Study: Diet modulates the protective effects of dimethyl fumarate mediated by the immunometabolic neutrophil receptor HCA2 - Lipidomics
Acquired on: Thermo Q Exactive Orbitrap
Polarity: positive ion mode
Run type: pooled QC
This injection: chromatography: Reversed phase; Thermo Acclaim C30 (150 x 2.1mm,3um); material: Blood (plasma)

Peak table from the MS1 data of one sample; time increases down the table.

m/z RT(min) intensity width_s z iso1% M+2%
760.456 1.20 4.1e7 14 2 59 -
716.431 1.20 3.9e7 6 2 67 -
672.405 1.20 3.2e7 6 2 59 -
557.008 1.20 2.2e7 5 3 72 -
804.482 1.20 2.1e7 9 2 85 -
542.333 1.20 1.9e7 5 3 89 -
527.658 1.20 1.8e7 5 3 70 -
571.683 1.20 1.8e7 5 3 117 -
826.495 1.20 1.6e7 15 2 91 -
606.366 1.20 1.3e7 15 2 40 -
601.368 1.20 1.3e7 5 - - -
751.943 1.20 1.1e7 8 2 96 -
848.508 1.20 1.0e7 10 2 94 -
616.378 1.20 9.6e6 8 - - -
870.522 1.20 9.5e6 15 1 45 -
738.443 1.23 3.8e7 8 2 66 -
694.418 1.23 3.1e7 6 2 83 -
782.468 1.23 2.7e7 10 2 99 -
650.392 1.23 2.3e7 15 2 58 -
740.922 1.23 1.9e7 9 2 68 -
770.921 1.23 1.6e7 11 2 70 -
628.379 1.23 1.3e7 18 2 58 -
729.929 1.23 9.9e6 6 - - -
718.909 1.25 1.5e7 9 2 71 -
726.895 1.25 1.5e7 6 2 65 -
792.934 1.25 1.4e7 10 1 34 -
696.896 1.25 1.3e7 11 2 70 -
748.908 1.25 1.3e7 11 2 111 -
641.321 1.25 1.2e7 7 2 71 -
674.882 1.25 1.0e7 6 2 102 -
784.947 1.25 9.9e6 11 2 75 -
836.960 1.25 9.8e6 11 2 82 -
814.947 1.25 9.8e6 14 2 88 -
927.991 1.25 9.8e6 11 2 103 -
652.870 1.25 9.3e6 11 2 59 -
682.869 1.25 9.2e6 11 2 82 -
638.842 1.25 9.1e6 5 - - -
773.398 1.28 5.8e7 7 2 69 -
795.411 1.28 5.5e7 9 2 77 -
729.372 1.28 5.2e7 9 2 69 -
751.385 1.28 5.1e7 10 2 75 -
787.424 1.28 5.0e7 7 2 61 -
743.399 1.28 4.9e7 11 2 58 -
817.424 1.28 4.9e7 11 2 83 -
721.385 1.28 4.7e7 7 2 58 -
765.411 1.28 4.5e7 9 2 77 -
809.437 1.28 4.3e7 10 2 63 -
707.359 1.28 4.2e7 7 2 62 -
685.347 1.28 4.0e7 7 2 56 -
839.437 1.28 3.9e7 11 2 79 -
699.373 1.28 3.6e7 9 2 86 -
677.360 1.28 3.4e7 7 2 58 -
883.463 1.28 3.3e7 7 2 82 -
831.450 1.28 3.2e7 11 2 74 -
861.450 1.28 2.9e7 11 2 95 -
655.347 1.28 2.6e7 10 2 66 -
781.385 1.28 2.4e7 7 2 61 -
853.463 1.28 2.3e7 11 2 76 -
825.411 1.28 2.3e7 7 2 65 -
663.333 1.28 2.2e7 7 2 73 -
759.372 1.28 2.1e7 7 2 100 -
737.359 1.28 2.1e7 7 2 83 -
875.476 1.28 2.1e7 11 2 75 -
847.424 1.28 1.9e7 9 2 90 -
803.398 1.28 1.9e7 7 2 80 -
715.346 1.28 1.8e7 7 2 50 -
905.476 1.28 1.8e7 11 2 97 -
869.437 1.28 1.7e7 7 2 63 -
897.489 1.28 1.5e7 9 2 79 -
891.450 1.28 1.5e7 7 2 54 -
762.934 1.28 1.3e7 10 2 101 -
693.333 1.28 1.2e7 7 2 51 -
1259.651 1.28 1.2e7 7 - - -
611.320 1.28 1.1e7 8 2 46 -
919.503 1.28 1.1e7 10 2 85 -
913.464 1.28 9.8e6 10 2 100 -
1347.703 1.28 9.6e6 10 1 68 -
971.515 1.28 8.9e6 7 2 72 -
633.333 1.31 1.9e7 10 2 63 -
279.114 1.67 2.7e7 9 1 15 4
440.274 1.81 1.5e7 11 1 22 3
518.321 2.30 2.3e7 14 1 29 6
468.306 2.33 5.2e7 12 1 24 4
590.318 2.42 1.6e7 12 1 37 8
516.303 2.42 9.2e6 12 1 29 -
568.336 2.47 1.8e8 14 1 32 7
494.321 2.47 1.0e8 14 1 26 5
1037.650 2.51 1.0e7 13 1 67 -
544.337 2.54 6.1e8 12 1 31 6
1087.665 2.54 5.2e7 10 1 62 21
1085.648 2.54 3.6e7 15 1 67 -
566.318 2.54 2.8e7 13 1 36 -
1109.648 2.54 2.4e7 13 1 64 -
526.326 2.54 1.2e7 12 1 32 -
1063.666 2.59 1.3e8 12 1 60 19
520.337 2.67 1.4e9 15 1 29 5
1039.666 2.67 2.3e8 12 1 55 19
502.326 2.67 3.8e7 15 1 21 -
482.321 2.67 1.2e7 12 1 22 -
1580.978 2.67 1.1e7 14 1 100 55
1061.648 2.71 6.3e7 12 1 57 -
483.245 2.71 1.3e7 19 1 21 -
455.270 2.74 4.6e7 11 1 26 3
542.318 2.74 4.1e7 19 1 31 -
546.351 2.94 1.3e8 13 1 31 6
570.351 2.94 8.0e7 13 1 32 6
518.318 2.94 5.3e7 22 1 28 -
568.333 2.94 1.4e7 15 1 35 -
592.333 2.94 9.3e6 13 1 34 -
459.245 3.08 1.2e7 20 1 23 -
496.337 3.13 1.7e9 15 1 27 5
991.667 3.13 3.8e8 12 1 56 16
1013.648 3.13 8.5e7 15 1 48 19
478.326 3.13 5.1e7 12 1 26 -
1508.977 3.13 2.1e7 9 1 107 -
1017.682 3.23 1.1e8 18 1 54 20
1039.663 3.23 3.7e7 13 1 58 -
1024.725 3.23 1.7e7 15 1 63 -
572.367 3.23 9.1e6 13 1 38 -
522.352 3.28 1.0e9 15 1 29 5
529.396 3.28 1.2e8 15 1 32 5
1043.697 3.28 1.2e8 12 1 64 20
1050.741 3.28 2.8e7 12 1 58 -
504.341 3.28 2.6e7 12 1 30 -
1072.722 3.28 1.3e7 12 1 38 20
1065.679 3.34 4.9e7 15 1 64 21
544.334 3.34 4.8e7 17 1 29 -
485.261 3.34 1.3e7 15 1 22 -
548.367 3.47 3.0e7 14 1 30 7
630.414 3.47 1.5e7 16 3 106 -
659.764 3.47 1.4e7 16 3 99 -
674.439 3.47 1.2e7 13 3 103 -
936.604 3.47 1.1e7 16 2 93 -
892.577 3.52 2.2e7 16 2 94 -
914.591 3.52 1.7e7 16 2 91 -
645.089 3.52 1.6e7 16 3 92 -
615.738 3.52 1.3e7 16 3 105 -
601.063 3.52 1.0e7 16 3 89 -
870.565 3.56 2.6e7 19 2 87 -
848.552 3.56 2.5e7 16 2 99 -
826.539 3.61 2.4e7 16 2 86 -
482.357 3.61 2.0e7 14 1 24 5
804.526 3.61 1.7e7 16 2 97 -
510.352 3.65 3.5e7 13 1 26 5
782.513 3.65 1.2e7 15 2 83 -
616.173 3.70 1.3e7 17 1 38 8
508.373 3.70 1.2e7 12 1 28 -
1047.730 3.99 3.2e8 10 1 56 18
1069.711 3.99 1.4e8 10 1 62 19
1593.072 3.99 2.4e7 10 1 109 44
524.410 3.99 1.2e7 10 - - -
524.368 4.03 1.9e9 10 1 29 5
506.358 4.03 4.8e7 10 1 25 5
1070.213 4.03 1.6e7 10 1 31 -
1331.392 4.03 1.2e7 9 2 152 -
1073.745 4.03 1.0e7 11 1 64 -
550.383 4.06 3.7e7 11 1 33 5
546.350 4.11 1.1e8 23 1 30 5
487.277 4.11 2.7e7 19 1 23 5
538.386 4.40 1.6e7 11 1 31 6
552.402 4.81 1.2e7 10 1 32 6
650.476 5.79 1.0e7 12 1 36 8
675.676 5.83 2.7e7 8 1 51 12
338.341 5.83 2.3e7 8 1 24 3
675.543 6.93 2.7e7 12 1 42 9
697.525 6.93 9.5e6 12 1 39 9
778.537 6.97 1.2e7 15 1 50 -
678.506 7.07 4.6e7 13 1 40 9
804.552 7.11 3.7e7 17 1 52 -
854.568 7.11 3.2e7 11 1 57 18
701.558 7.13 5.9e7 12 1 44 11
723.540 7.13 1.8e7 12 1 44 10
704.521 7.21 2.9e7 14 1 40 10
754.537 7.27 4.7e7 15 1 48 13
830.568 7.42 1.4e8 12 1 53 16
780.552 7.42 1.1e8 16 1 50 -
852.549 7.42 2.0e7 12 1 53 -
608.464 7.42 1.3e7 12 1 32 7
802.534 7.46 1.7e7 16 1 48 -
730.537 7.51 1.4e8 14 1 45 11
752.519 7.51 2.4e7 13 1 43 -
805.555 7.61 9.9e6 14 - - -
711.540 7.63 9.3e6 13 1 41 10
756.552 7.68 2.5e8 23 1 46 12
778.534 7.68 3.8e7 21 1 46 -
689.558 7.68 3.3e7 13 1 43 10
806.568 7.73 4.5e8 16 1 51 14
828.549 7.73 6.4e7 16 1 54 -
896.536 7.73 1.0e7 16 1 55 16
599.502 7.89 3.7e7 12 1 43 9
876.557 7.89 1.7e7 12 1 50 -
881.512 7.89 9.3e6 12 1 48 15
782.568 8.00 7.7e8 15 1 48 13
804.549 8.00 9.9e7 15 1 49 -
625.518 8.00 1.6e7 14 1 47 9
1586.108 8.00 1.3e7 12 1 100 74
1564.127 8.00 1.3e7 11 1 99 43
872.537 8.00 1.3e7 18 1 47 15
856.583 8.05 3.0e7 16 1 57 17
768.553 8.05 2.2e7 14 1 48 12
